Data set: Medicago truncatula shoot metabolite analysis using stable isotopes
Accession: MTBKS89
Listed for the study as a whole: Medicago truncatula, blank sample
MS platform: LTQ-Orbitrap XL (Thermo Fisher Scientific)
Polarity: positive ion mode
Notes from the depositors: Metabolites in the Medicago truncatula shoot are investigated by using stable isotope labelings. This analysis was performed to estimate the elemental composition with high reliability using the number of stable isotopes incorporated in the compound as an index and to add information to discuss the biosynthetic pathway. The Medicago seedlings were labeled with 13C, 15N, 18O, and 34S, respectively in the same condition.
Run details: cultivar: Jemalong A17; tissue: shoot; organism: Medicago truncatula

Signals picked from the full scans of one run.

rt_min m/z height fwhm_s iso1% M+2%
31.70 246.094 2.1e5 11 25 -
31.70 379.161 1.7e5 9 - -
31.70 127.039 1.6e5 9 - -
31.70 950.519 1.6e5 9 52 -
31.70 701.288 1.5e5 9 - -
31.70 102.499 1.5e5 9 - -
31.70 949.425 1.2e5 9 35 -
31.70 924.936 1.2e5 7 - -
31.73 706.346 3.2e5 9 40 8
31.73 661.288 2.3e5 9 36 -
31.73 585.289 1.4e5 16 25 -
31.73 497.198 1.3e5 15 25 -
31.76 814.460 1.4e5 10 42 -
31.76 608.365 1.3e5 18 34 -
31.76 523.255 1.2e5 8 29 -
31.79 580.334 2.0e5 18 33 -
31.83 133.061 5.3e5 33 4 -
31.87 798.465 1.5e5 11 47 -
31.87 960.554 1.2e5 9 53 -
31.94 487.216 6.9e5 11 22 -
31.94 447.223 6.6e5 11 25 -
31.94 510.292 5.0e5 9 26 -
31.94 441.198 2.7e5 9 17 -
31.94 519.242 2.6e5 9 25 -
31.94 252.094 2.5e5 11 22 -
31.94 542.318 2.3e5 9 25 -
31.94 497.260 2.0e5 9 - -
31.94 217.180 1.7e5 11 - -
31.97 1085.551 2.4e5 36 59 -
32.01 563.141 3.0e5 12 27 -
32.05 507.279 3.1e5 9 24 -
32.05 502.323 2.7e5 9 20 -
32.05 530.355 2.5e5 12 23 -
32.05 485.297 1.2e5 9 - -
32.09 633.416 1.6e5 10 40 -
32.13 826.460 3.6e5 9 48 -
32.13 809.433 2.1e5 12 47 -
32.13 525.270 1.2e5 9 - -
32.13 362.218 1.2e5 29 - -
32.21 475.216 6.1e5 12 20 -
32.21 498.292 2.7e5 12 24 -
32.21 517.317 2.0e5 9 31 -
32.21 115.112 1.6e5 9 - -
32.21 205.180 1.4e5 12 - -
32.21 710.376 1.3e5 9 - -
32.21 303.108 1.3e5 12 - -
32.21 345.155 1.2e5 9 - -
32.21 361.150 1.2e5 12 - -
32.25 1029.528 6.6e5 12 60 18
32.25 244.191 2.5e5 12 - -
32.29 590.355 7.2e5 11 31 -
32.29 595.310 2.1e5 9 26 -
32.29 307.264 1.4e5 11 - -
32.33 133.061 7.8e5 11 - -
32.33 186.957 1.8e5 9 - -
32.33 175.119 1.5e5 14 - -
32.33 1101.550 1.3e5 16 62 23
32.33 158.962 1.2e5 9 - -
32.36 447.223 5.2e5 9 21 -
32.36 487.216 4.8e5 11 23 -
32.36 510.292 2.7e5 10 28 -
32.36 252.094 1.7e5 11 27 -
32.36 217.180 1.6e5 9 - -
32.36 271.061 1.6e5 14 22 -
32.43 436.255 1.6e5 11 23 -
32.43 925.424 1.3e5 9 58 -
32.49 484.287 6.9e5 8 22 -
32.49 224.081 5.5e5 14 18 -
32.49 105.613 4.1e5 7 - -
32.49 971.439 2.8e5 14 48 15
32.49 253.102 2.3e5 14 23 -
32.49 542.282 1.4e5 14 24 -
32.49 484.244 1.2e5 10 19 -
32.49 484.314 1.2e5 7 - -
32.49 386.134 1.2e5 10 31 -
32.52 497.115 7.8e5 7 20 -
32.52 479.105 7.2e5 7 23 -
32.52 249.061 7.0e5 10 7 -
32.52 952.466 5.5e5 7 88 -
32.52 486.223 4.5e5 10 51 -
32.52 978.551 4.2e5 10 49 16
32.52 771.261 4.2e5 10 35 8
32.52 231.050 3.5e5 10 11 -
32.52 461.094 3.2e5 7 19 -
32.52 553.178 2.8e5 7 29 -
32.52 515.126 2.2e5 8 28 -
32.52 571.188 2.2e5 7 31 -
32.52 538.142 2.0e5 7 - -
32.52 287.038 1.9e5 10 - -
32.52 105.725 1.9e5 10 - -
32.52 127.039 1.9e5 12 - -
32.52 1185.587 1.7e5 7 117 -
32.52 977.456 1.6e5 12 50 13
32.52 305.124 1.4e5 10 - -
32.52 121.069 1.4e5 10 - -
32.52 535.167 1.4e5 7 - -
32.52 443.083 1.3e5 8 - -
32.54 210.047 4.8e5 14 14 -
32.54 484.260 2.5e5 10 21 -
32.54 484.294 2.3e5 10 21 -
32.54 484.254 1.5e5 14 16 -
32.57 505.197 5.5e5 16 23 6
32.63 470.261 3.2e5 13 24 -
32.69 542.297 1.2e5 10 25 -
32.73 590.355 4.0e5 9 33 -
32.73 465.234 1.5e5 9 26 -
32.73 307.264 1.2e5 9 20 -
32.73 595.310 1.2e5 9 - -
32.77 482.261 5.8e5 13 23 -
32.77 487.216 1.4e5 13 18 -
32.84 167.013 3.0e5 196 7 -
32.84 125.986 2.1e5 192 - -
32.84 362.218 1.9e5 24 21 -
32.88 514.287 1.9e5 9 22 -
33.04 556.261 1.2e5 17 24 -
33.08 812.481 4.5e5 11 43 10
33.08 817.436 1.5e5 11 47 -
33.08 417.204 1.3e5 11 34 -
33.11 305.126 7.5e5 10 30 -
33.11 231.050 5.0e5 10 10 -
33.11 609.244 4.3e5 10 27 -
33.11 249.061 3.9e5 10 8 -
33.11 303.108 3.8e5 10 15 -
33.11 355.124 3.3e5 10 13 -
33.11 483.245 3.0e5 10 21 -
33.11 337.113 2.6e5 10 14 -
33.11 127.039 2.3e5 10 - -
33.11 129.128 1.7e5 10 - -
33.11 1158.613 1.5e5 8 - -
33.11 321.118 1.5e5 10 - -
33.11 105.018 1.4e5 10 - -
33.11 1141.587 1.4e5 8 - -
33.11 319.103 1.3e5 10 - -
33.11 420.315 1.2e5 134 25 -
33.11 111.117 1.2e5 10 - -
33.11 145.050 1.2e5 10 - -
33.18 316.285 2.1e5 11 - -
33.21 329.102 2.1e5 13 21 -
33.21 482.260 1.9e5 17 - -
33.21 392.265 1.2e5 71 23 -
33.29 492.224 3.0e5 11 27 -
33.37 512.307 4.3e5 11 21 -
33.37 950.519 1.8e5 9 - -
33.44 380.255 2.4e5 11 20 -
33.48 1073.554 2.3e5 11 62 21
33.52 116.285 6.4e5 11 - -
33.52 542.257 4.2e5 20 56 -
33.52 1090.617 3.2e5 14 61 21
33.52 1064.533 2.6e5 9 129 -
33.52 116.396 2.2e5 14 - -
33.52 675.267 2.0e5 11 47 11
33.52 550.243 1.5e5 14 60 -
33.52 644.313 1.4e5 11 - -
33.55 925.517 1.7e5 16 53 18
33.55 1045.606 1.2e5 11 61 -
33.59 104.837 4.2e5 7 - -
33.59 104.948 2.2e5 7 - -
33.67 791.423 1.5e5 11 52 -
33.67 773.412 1.2e5 11 45 -
33.71 350.218 2.6e5 29 18 -
33.71 249.061 1.2e5 19 - -
33.74 104.948 7.0e5 9 - -
33.74 588.324 6.6e5 11 27 -
33.74 571.297 3.3e5 11 28 -
33.74 593.279 2.5e5 13 31 -
33.78 962.501 4.5e5 11 107 -
33.78 491.241 4.4e5 20 50 -
33.78 105.059 2.3e5 13 - -
33.81 988.586 4.0e5 15 51 17
33.81 499.227 1.2e5 15 59 -
33.88 489.231 5.6e5 11 18 -
33.88 353.145 1.6e5 11 - -
33.88 512.307 1.4e5 13 23 -
33.92 230.248 3.8e5 9 12 -
33.99 615.405 2.1e5 11 46 -
34.03 1013.533 4.6e5 12 54 18
34.07 228.269 2.4e5 12 16 -
34.07 555.317 2.1e5 12 27 -
34.27 599.410 2.8e5 52 44 10
34.27 562.770 2.2e5 14 68 -
34.31 1067.541 2.4e5 14 57 21
34.31 116.174 1.7e5 12 - -
34.39 102.034 2.7e5 212 - -
34.51 187.127 1.2e5 14 - -
34.59 285.076 5.8e5 12 15 -
34.59 408.260 1.8e5 104 22 -
34.63 484.276 2.1e5 14 24 -
34.63 585.257 1.6e5 14 50 -
34.63 1153.542 1.4e5 12 55 23
34.66 318.301 5.9e5 9 22 -
34.66 1085.555 1.3e5 40 49 22
34.74 974.534 1.3e5 9 44 -
34.78 811.449 1.7e5 10 47 -
34.90 899.501 7.0e5 12 51 16
34.94 313.071 7.0e5 12 17 -
35.02 465.161 1.5e5 11 18 -
35.02 663.284 1.2e5 14 29 -
35.06 1051.510 2.0e5 14 47 19
35.06 114.392 1.4e5 14 - -
35.09 648.324 1.4e5 12 34 -
35.13 404.320 1.6e5 212 21 -
35.13 418.299 1.3e5 209 - -
35.17 634.344 2.0e5 12 35 -
35.17 738.407 1.2e5 12 40 -
35.21 104.613 1.2e5 12 - -
35.25 963.494 1.9e5 12 58 -
35.25 510.746 1.3e5 12 51 -
35.25 658.409 1.2e5 82 37 -
35.33 1131.560 1.4e5 14 59 21
35.45 1084.570 4.2e5 16 60 21
35.45 1067.544 2.3e5 14 56 -
35.45 583.400 1.7e5 16 38 9
35.45 741.422 1.5e5 16 45 13
35.60 199.181 4.9e5 7 - -
35.60 199.133 2.8e5 12 12 -
35.72 629.261 3.5e5 11 40 6
35.72 223.064 2.2e5 16 - -
35.72 1117.581 1.9e5 12 60 23
35.79 118.840 8.3e5 7 - -
35.79 118.952 5.2e5 7 - -
35.79 1054.554 2.9e5 12 131 -
35.83 743.437 2.3e5 17 47 13
35.83 761.448 2.2e5 17 42 10
35.83 907.506 1.5e5 17 52 16
35.87 118.896 2.4e5 12 - -
35.87 291.196 1.5e5 15 23 -
35.87 1051.549 1.4e5 15 52 19
35.92 1055.542 3.0e5 12 60 23
36.00 228.196 2.6e5 19 17 -
36.03 575.773 2.1e5 35 40 -
36.07 1088.533 5.4e5 33 133 -
36.07 1114.617 4.8e5 18 60 22
36.07 1069.502 2.1e5 20 71 27
36.07 119.175 1.2e5 16 - -
36.11 119.063 6.0e5 18 - -
36.11 267.390 1.6e5 18 24 -
36.11 1096.518 1.3e5 30 101 -
36.15 1069.518 2.4e5 28 - -
36.19 554.257 3.0e5 35 70 -
36.26 546.320 1.4e5 13 36 -
36.30 291.196 1.8e5 13 21 -
36.37 167.013 2.3e5 292 - -
36.37 125.986 1.5e5 333 - -
36.52 877.423 2.6e5 9 39 15
36.52 894.450 2.1e5 11 54 17
36.59 1027.513 2.6e5 11 54 19
36.73 522.356 2.0e5 37 32 -
36.83 271.188 7.2e5 16 14 -
36.83 659.365 5.6e5 11 39 7
36.83 699.357 5.3e5 11 38 8
36.83 497.312 4.9e5 11 26 -
36.83 358.165 3.8e5 11 35 -
36.83 266.233 3.5e5 16 13 -
36.83 313.071 3.2e5 11 16 -
36.83 353.269 2.3e5 11 22 -
36.83 515.322 1.8e5 11 36 -
36.89 460.270 2.1e5 13 31 -
36.89 105.070 1.8e5 8 - -
36.89 811.310 1.2e5 11 54 -
36.91 790.381 4.2e5 8 46 14
36.91 795.336 4.1e5 8 51 13
36.91 233.581 3.6e5 11 24 -
36.91 165.076 2.3e5 10 - -
36.91 285.134 2.0e5 10 22 -
36.91 267.123 1.7e5 11 17 -
36.91 281.102 1.3e5 11 - -
36.91 369.170 1.2e5 11 26 -
36.99 425.137 3.0e5 13 27 -
37.06 1039.549 3.8e5 12 58 22
37.06 1053.565 2.5e5 17 65 21
37.06 1070.589 2.2e5 13 54 25
37.06 551.411 1.6e5 19 29 -
37.17 258.279 1.9e5 11 - -
37.28 425.379 1.3e5 18 29 -
37.39 128.396 4.5e5 9 - -
37.39 549.080 1.3e5 13 - -
37.39 1156.062 1.2e5 22 37 -
37.47 1177.542 4.7e5 15 65 28
37.47 597.257 4.1e5 15 59 -
37.47 128.507 2.8e5 13 - -
37.47 1193.507 1.6e5 15 62 23
37.50 694.402 6.1e5 13 39 8
37.50 677.375 3.0e5 9 32 7
37.50 515.322 2.5e5 9 27 -
37.50 699.357 2.5e5 11 35 -
37.50 353.269 2.4e5 9 21 -
37.50 358.165 1.5e5 11 33 -
37.54 1115.565 3.8e5 11 54 20
37.68 432.239 2.5e5 11 25 -
37.68 387.181 1.4e5 13 28 -
37.97 599.410 5.5e5 15 42 9
37.97 945.483 3.4e5 13 49 15
37.97 102.611 2.6e5 13 - -
37.97 501.741 1.8e5 13 53 -
37.97 102.723 1.4e5 13 - -
38.08 364.322 6.0e5 11 26 -
38.12 615.405 1.6e5 15 39 -
38.15 330.337 2.6e5 11 21 -
38.68 281.296 2.2e5 11 19 -
38.68 412.234 1.7e5 13 - -
38.82 583.416 1.6e5 23 46 9
38.86 476.278 5.5e5 11 22 -
39.00 329.103 2.1e5 11 23 -
39.07 599.411 1.9e5 23 43 9
39.14 313.071 2.1e5 12 16 -
39.17 482.325 1.2e5 36 28 -
39.24 572.329 4.2e5 10 24 -
39.31 1059.576 2.9e5 13 57 18
39.45 409.384 1.4e5 13 33 -
39.49 404.320 1.4e5 305 - -
39.62 299.092 3.7e5 12 18 -
39.66 257.190 1.4e5 12 24 -
39.69 522.357 2.6e5 34 27 -
39.69 199.181 2.0e5 14 11 -
39.69 215.158 1.3e5 12 - -
39.72 366.337 1.4e5 10 24 -
39.82 275.201 2.1e5 19 21 -
39.91 480.281 1.5e5 18 24 -
39.95 520.268 1.3e5 16 32 -
40.02 704.532 1.5e5 73 - -
40.15 662.441 4.5e5 34 37 8
40.61 343.267 3.5e5 89 21 -
40.61 1102.822 2.0e5 13 68 -
40.61 1102.571 1.6e5 13 122 -
40.64 288.254 1.5e5 11 14 -
40.80 590.391 6.2e5 21 31 6
40.80 428.338 1.4e5 21 30 -
41.06 678.435 1.4e5 32 - -
41.12 342.337 1.3e5 9 26 -
41.15 537.305 4.8e5 11 31 4
41.15 353.269 4.3e5 11 23 -
41.15 277.138 2.1e5 11 29 -
41.15 515.323 1.5e5 11 30 -
41.40 314.342 2.6e5 11 26 -
41.50 440.411 1.8e5 9 34 -
41.56 278.248 1.3e5 28 19 -
41.59 374.364 5.9e5 13 23 -
41.71 326.379 4.2e5 11 24 -
41.74 532.349 7.7e5 11 30 4
41.74 353.269 5.5e5 11 26 -
41.74 537.304 3.9e5 11 31 -
41.74 515.323 2.7e5 11 33 -
41.74 277.138 1.2e5 11 31 -
41.74 497.312 1.2e5 13 38 -
42.11 170.097 7.8e5 13 14 -
42.17 181.123 2.9e5 13 13 -
42.38 341.251 2.4e5 355 22 -
42.38 381.244 1.8e5 25 14 -
42.62 672.506 1.3e5 54 - -
42.71 780.555 4.0e5 774 - -
42.92 781.558 1.9e5 781 - -
42.95 391.246 1.2e5 12 25 -
42.98 331.189 1.2e5 12 18 -
43.16 281.157 1.3e5 14 25 -
43.24 398.763 1.5e5 409 47 -
43.24 400.379 1.3e5 12 26 -
43.27 410.763 1.4e5 442 - -
43.33 343.227 1.4e5 19 24 -
43.54 848.502 2.0e5 14 45 13
43.54 813.465 1.5e5 16 41 12
43.54 853.457 1.2e5 16 55 15
43.63 772.477 4.8e5 26 43 11
43.69 835.535 2.7e5 475 48 12
43.69 343.227 1.4e5 12 24 -
43.74 293.212 3.8e5 16 18 -
44.15 759.431 1.7e5 10 42 -
44.29 608.393 1.9e5 33 34 -
44.29 200.201 1.3e5 12 - -
44.29 859.483 1.2e5 16 56 -
44.35 480.309 1.8e5 15 26 -
44.41 468.442 3.0e5 10 32 -
44.58 734.434 1.2e5 26 37 -
44.78 674.485 1.2e5 344 - -
44.81 784.589 5.0e5 627 - -
44.81 697.482 4.0e5 370 45 11
44.81 742.540 1.3e5 415 - -
44.89 718.530 2.1e5 272 - -
44.92 391.264 2.2e5 10 26 -
44.98 311.055 3.3e5 12 17 -
44.98 714.508 1.4e5 443 44 -
44.98 804.553 1.2e5 357 47 16
45.01 852.562 1.3e5 526 - -
45.04 660.425 5.2e5 31 36 8
45.06 599.505 1.3e5 622 - -
45.12 969.544 4.1e5 12 60 19
45.12 757.415 2.6e5 12 40 10
45.12 717.422 1.2e5 12 49 -
45.15 673.482 2.7e5 362 - -
45.15 575.505 2.6e5 438 - -
45.32 568.458 2.5e5 10 36 -
45.32 528.412 1.3e5 10 23 -
45.32 845.504 1.3e5 19 51 15
45.32 861.499 1.2e5 26 57 -
45.46 484.385 1.2e5 12 26 -
45.46 480.310 1.2e5 17 27 -
45.55 295.227 2.0e5 11 19 -
45.58 235.170 1.4e5 13 - -
45.61 297.076 2.5e5 13 16 -
45.64 296.259 1.3e5 11 21 -
45.64 440.359 1.3e5 11 24 -
